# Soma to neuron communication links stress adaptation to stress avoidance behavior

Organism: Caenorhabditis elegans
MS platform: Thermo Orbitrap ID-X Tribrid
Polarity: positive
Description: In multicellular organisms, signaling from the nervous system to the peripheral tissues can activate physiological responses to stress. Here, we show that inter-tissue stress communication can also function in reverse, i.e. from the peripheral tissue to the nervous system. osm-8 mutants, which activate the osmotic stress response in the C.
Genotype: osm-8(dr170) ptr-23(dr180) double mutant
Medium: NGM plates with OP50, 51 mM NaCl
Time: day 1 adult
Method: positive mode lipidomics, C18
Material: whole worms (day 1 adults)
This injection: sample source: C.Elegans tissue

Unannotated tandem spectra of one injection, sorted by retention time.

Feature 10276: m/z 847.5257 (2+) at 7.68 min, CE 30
181.0246[240]; 184.0736[999]; 329.4428[228]; 467.2666[228]; 524.3114[730]; 526.3315[631]; 866.4911[297]; 1286.2802[240]

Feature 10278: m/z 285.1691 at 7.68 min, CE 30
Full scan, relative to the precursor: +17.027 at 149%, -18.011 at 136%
197.5464[999]

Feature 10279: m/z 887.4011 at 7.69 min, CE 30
184.0731[999]; 185.0765[72]; 828.5543[25]; 829.5545[24]

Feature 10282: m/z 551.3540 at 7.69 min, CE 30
84.8893[926]; 223.7730[945]; 338.9316[966]; 484.1636[999]

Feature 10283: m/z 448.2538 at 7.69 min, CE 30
61.9741[592]; 88.1118[999]; 191.1504[560]; 338.1766[527]

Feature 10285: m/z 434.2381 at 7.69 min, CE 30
50.6776[643]; 52.7842[702]; 53.5775[770]; 53.8392[702]; 61.1270[726]; 77.8671[636]; 128.7588[666]; 138.3065[715]; 155.4415[670]; 161.5504[654]; 341.1786[999]

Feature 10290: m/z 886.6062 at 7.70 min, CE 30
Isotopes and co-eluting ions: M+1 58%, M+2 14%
184.0731[999]; 828.5482[45]

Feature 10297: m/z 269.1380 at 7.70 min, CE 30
53.9220[999]; 63.9976[995]

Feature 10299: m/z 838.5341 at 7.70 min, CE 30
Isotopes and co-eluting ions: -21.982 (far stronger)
137.1797[29]; 146.9814[194]; 184.0525[53]; 184.0731[999]; 185.0770[48]; 458.9154[32]; 655.4681[299]; 656.4726[39]; 667.4648[36]; 776.2109[32]; 779.4630[73]; 838.5453[53]

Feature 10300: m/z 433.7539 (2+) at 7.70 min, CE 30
127.6525[592]; 243.8702[545]; 316.6156[538]; 343.1980[639]; 370.2818[625]; 524.3155[999]; 526.3290[928]; 693.6602[646]; 818.4129[593]

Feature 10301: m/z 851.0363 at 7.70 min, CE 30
95.0852[22]; 105.0699[21]; 119.0854[27]; 146.9817[610]; 184.0734[31]; 487.2224[36]; 489.2363[26]; 645.4885[50]; 646.4903[24]; 667.4698[999]; 668.4728[495]; 791.4614[181]; 792.4654[103]

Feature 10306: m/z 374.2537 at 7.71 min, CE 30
87.1367[892]; 99.5558[888]; 308.8154[999]

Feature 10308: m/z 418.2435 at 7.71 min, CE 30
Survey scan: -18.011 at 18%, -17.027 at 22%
53.1397[931]; 70.8690[999]; 109.0643[833]; 218.3693[878]; 265.2575[936]; 409.6208[916]

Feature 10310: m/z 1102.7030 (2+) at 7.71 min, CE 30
166.1595[272]; 184.1690[192]; 270.1146[113]; 393.1924[103]; 750.7766[109]; 1083.7220[397]; 1084.2159[999]; 1084.7135[720]; 1085.2113[249]; 1702.9408[142]; 2003.3010[150]

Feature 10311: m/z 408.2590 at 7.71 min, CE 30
68.6657[841]; 73.2002[779]; 92.4650[950]; 109.5915[879]; 115.4816[880]; 121.0706[905]; 136.2832[952]; 194.0223[932]; 211.6436[901]; 235.8282[999]

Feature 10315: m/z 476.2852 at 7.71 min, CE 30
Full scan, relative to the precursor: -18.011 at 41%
88.1118[999]; 114.8486[876]; 243.7984[811]; 285.3297[829]; 430.4090[765]; 459.7604[956]

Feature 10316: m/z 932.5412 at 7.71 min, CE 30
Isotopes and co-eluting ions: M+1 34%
111.9207[193]; 146.9820[231]; 184.0738[381]; 241.8534[210]; 331.9700[200]; 667.4727[270]; 668.4727[999]; 792.4636[461]; 851.5391[260]

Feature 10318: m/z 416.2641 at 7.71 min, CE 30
88.1122[999]; 110.1080[694]; 123.0769[601]; 154.1117[600]

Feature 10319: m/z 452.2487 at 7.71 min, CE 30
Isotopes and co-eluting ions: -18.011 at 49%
69.2176[999]; 70.9061[882]; 173.8808[919]; 196.6196[934]

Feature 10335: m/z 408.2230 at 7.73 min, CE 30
89.8279[903]; 103.1668[999]; 163.4373[832]; 264.6924[969]

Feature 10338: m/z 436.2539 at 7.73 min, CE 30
56.6297[217]; 58.2205[251]; 102.8836[222]; 103.2983[225]; 149.0239[999]; 197.2645[225]; 238.9422[231]

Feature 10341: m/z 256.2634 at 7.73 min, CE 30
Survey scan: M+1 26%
59.7319[166]; 125.7488[185]; 239.1278[200]; 256.2631[999]

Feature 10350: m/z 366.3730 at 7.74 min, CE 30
75.8334[331]; 109.8292[369]; 125.3519[289]; 149.8522[333]; 284.2951[361]; 366.3725[999]

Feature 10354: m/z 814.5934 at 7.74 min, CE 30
86.0967[31]; 125.0002[22]; 184.0732[999]; 185.0762[47]

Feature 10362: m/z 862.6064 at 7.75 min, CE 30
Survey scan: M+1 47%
184.0731[999]; 411.9189[20]; 804.5478[45]

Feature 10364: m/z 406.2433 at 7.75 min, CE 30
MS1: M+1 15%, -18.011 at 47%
82.7808[978]; 137.0967[997]; 149.4556[999]; 150.1439[945]

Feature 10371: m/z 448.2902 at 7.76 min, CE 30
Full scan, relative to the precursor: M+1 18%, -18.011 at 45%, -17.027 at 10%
54.2806[281]; 60.1992[255]; 67.0086[260]; 75.6883[245]; 82.8093[304]; 88.1121[999]; 88.1780[252]; 90.4783[250]; 129.0626[257]

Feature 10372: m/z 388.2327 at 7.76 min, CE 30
54.1966[244]; 58.8231[175]; 59.0604[241]; 88.1116[999]; 110.4151[254]

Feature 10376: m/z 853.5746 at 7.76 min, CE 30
184.0732[999]

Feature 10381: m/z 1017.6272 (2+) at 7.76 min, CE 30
166.1588[411]; 202.1069[108]; 216.1228[373]; 284.1865[63]; 285.1811[160]; 298.2023[168]; 367.2595[109]; 467.3162[96]; 485.2854[125]; 499.2955[76]; 535.0364[60]; 567.3703[106]; 768.4772[73]; 782.4901[67]; 791.5348[63]; 850.5309[67]; 851.5349[64]; 999.1398[978]; 999.6387[999]; 1000.1392[501]; 1000.6265[76]; 1017.6313[136]; 1133.7194[58]; 1548.9274[78]; 1701.1077[65]; 1832.1090[181]; 1833.1271[192]; 1834.1349[83]

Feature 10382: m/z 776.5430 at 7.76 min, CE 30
86.0964[191]; 146.9816[999]; 184.0737[727]; 257.7097[81]; 457.9036[86]; 571.4728[276]; 593.4530[956]; 601.5208[134]; 717.4471[369]

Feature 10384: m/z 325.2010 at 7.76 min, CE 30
53.6236[879]; 73.8821[764]; 79.5765[999]; 102.2324[906]; 162.1794[862]; 163.1991[886]

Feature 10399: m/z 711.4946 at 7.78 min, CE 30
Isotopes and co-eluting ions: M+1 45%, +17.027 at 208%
78.1452[941]; 99.4237[888]; 101.1620[833]; 247.4544[999]

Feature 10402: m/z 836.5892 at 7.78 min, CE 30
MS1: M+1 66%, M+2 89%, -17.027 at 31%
106.9930[21]; 142.0479[20]; 184.0730[999]; 185.0770[32]; 653.5083[56]

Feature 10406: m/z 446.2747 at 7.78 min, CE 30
83.9760[604]; 88.1119[999]; 93.2386[610]; 232.8101[816]

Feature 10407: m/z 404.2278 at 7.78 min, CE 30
88.1123[999]; 157.1014[536]; 185.9295[610]; 238.9292[744]

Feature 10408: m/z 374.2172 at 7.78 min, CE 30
70.9373[592]; 88.1119[999]; 154.9990[714]; 169.0852[528]

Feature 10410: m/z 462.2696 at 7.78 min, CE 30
50.1610[860]; 58.2628[950]; 82.4820[813]; 82.5705[899]; 102.1281[999]; 178.7202[820]

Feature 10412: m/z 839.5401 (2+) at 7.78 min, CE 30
158.3066[59]; 167.0784[57]; 176.5222[69]; 184.0732[999]; 457.6762[60]; 513.4335[67]; 656.4770[82]; 667.4780[71]; 668.4807[109]; 1050.8485[63]; 1467.9139[59]

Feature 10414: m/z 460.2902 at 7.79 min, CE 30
88.1121[419]; 159.0655[999]; 163.0939[319]; 383.3161[434]
